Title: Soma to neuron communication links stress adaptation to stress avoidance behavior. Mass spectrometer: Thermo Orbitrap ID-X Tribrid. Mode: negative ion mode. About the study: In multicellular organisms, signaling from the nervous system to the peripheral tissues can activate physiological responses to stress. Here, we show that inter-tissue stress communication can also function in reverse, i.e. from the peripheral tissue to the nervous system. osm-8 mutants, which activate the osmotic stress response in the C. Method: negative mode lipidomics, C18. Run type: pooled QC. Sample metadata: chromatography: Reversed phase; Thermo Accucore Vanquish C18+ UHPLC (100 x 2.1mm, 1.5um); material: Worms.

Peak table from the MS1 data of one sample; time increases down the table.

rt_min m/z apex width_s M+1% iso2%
10.07 1480.037 9.3e4 6 - -
10.07 390.185 6.7e4 238 - -
10.07 474.286 5.7e4 27 - -
10.07 353.306 5.5e4 113 - -
10.07 427.342 4.7e4 203 - -
10.07 439.379 4.7e4 70 - -
10.10 733.502 1.6e5 8 - -
10.10 319.176 1.3e5 472 - -
10.10 487.291 8.3e4 137 - -
10.10 385.150 7.1e4 206 - -
10.10 476.258 6.7e4 178 - -
10.10 685.480 6.6e4 9 - -
10.10 519.317 6.6e4 318 - -
10.10 573.328 5.6e4 26 - -
10.10 448.226 5.5e4 26 - -
10.10 1474.994 5.2e4 6 - -
10.10 483.369 5.1e4 129 - -
10.10 371.134 5.0e4 61 - -
10.10 485.312 4.9e4 178 - -
10.10 331.212 4.9e4 9 - -
10.10 455.301 4.7e4 21 - -
10.10 429.322 4.5e4 9 - -
10.10 376.205 4.3e4 27 - -
10.12 728.523 2.0e5 9 48 -
10.12 756.517 1.9e5 9 53 -
10.12 778.537 1.8e5 9 39 -
10.12 399.202 1.4e5 462 - -
10.12 798.528 9.1e4 14 - -
10.12 369.191 9.1e4 242 - -
10.12 441.322 7.3e4 430 - -
10.12 339.181 6.9e4 244 - -
10.12 315.218 6.3e4 617 - -
10.12 589.286 5.2e4 50 - -
10.12 543.281 5.0e4 259 - -
10.12 309.280 4.7e4 85 - -
10.15 648.324 3.1e5 11 53 -
10.15 759.517 3.0e5 11 49 -
10.15 711.496 2.9e5 9 - -
10.15 589.322 1.4e5 14 47 -
10.15 667.331 1.1e5 11 - -
10.15 699.321 8.1e4 11 62 -
10.15 302.169 5.5e4 56 - -
10.15 376.169 5.2e4 76 - -
10.15 437.239 4.8e4 26 - -
10.15 389.145 4.3e4 27 - -
10.17 692.323 2.7e5 8 31 -
10.17 844.510 2.1e5 9 57 -
10.17 585.359 1.7e5 9 - -
10.17 731.386 1.5e5 11 34 -
10.17 1349.846 1.2e5 6 - -
10.17 260.122 1.1e5 120 - -
10.17 621.305 8.9e4 8 - -
10.17 413.290 8.6e4 67 - -
10.17 529.301 6.7e4 428 - -
10.17 425.218 6.5e4 27 - -
10.17 425.290 6.5e4 174 - -
10.17 631.333 6.4e4 11 - -
10.17 661.344 6.2e4 9 - -
10.17 543.317 5.1e4 38 - -
10.17 603.302 4.8e4 38 - -
10.17 301.093 4.6e4 35 - -
10.17 543.244 4.3e4 27 - -
10.20 712.491 3.9e5 9 41 -
10.20 401.218 1.9e5 472 - -
10.20 339.145 1.2e5 27 - -
10.20 349.150 8.9e4 58 - -
10.20 501.307 8.7e4 322 - -
10.20 673.481 7.3e4 14 - -
10.20 375.238 7.2e4 440 - -
10.20 421.244 7.2e4 148 - -
10.20 445.280 6.3e4 291 - -
10.20 415.270 6.3e4 308 - -
10.20 605.317 5.6e4 55 - -
10.20 290.132 5.4e4 88 - -
10.20 401.290 5.4e4 32 - -
10.20 459.187 4.9e4 40 - -
10.22 779.486 9.9e4 6 - -
10.22 838.559 8.0e4 9 - -
10.22 475.291 7.9e4 236 - -
10.22 388.205 5.8e4 264 - -
10.22 416.237 5.4e4 137 - -
10.25 724.514 1.2e5 8 46 -
10.25 515.322 6.4e4 404 - -
10.25 410.363 5.8e4 8 - -
10.25 483.296 4.6e4 12 - -
10.25 389.254 4.6e4 12 - -
10.25 446.247 4.5e4 26 - -
10.25 825.547 4.3e4 6 - -
10.25 383.316 4.3e4 62 - -
10.27 419.228 2.2e5 594 - -
10.27 934.577 1.7e5 11 47 -
10.27 705.473 1.6e5 9 49 -
10.27 781.503 9.4e4 11 - -
10.27 722.464 9.2e4 9 - -
10.27 499.291 5.6e4 232 - -
10.27 457.317 5.5e4 233 - -
10.27 331.212 4.6e4 72 - -
10.30 861.548 2.5e5 9 43 -
10.30 401.254 8.4e4 385 - -
10.30 443.301 5.4e4 131 - -
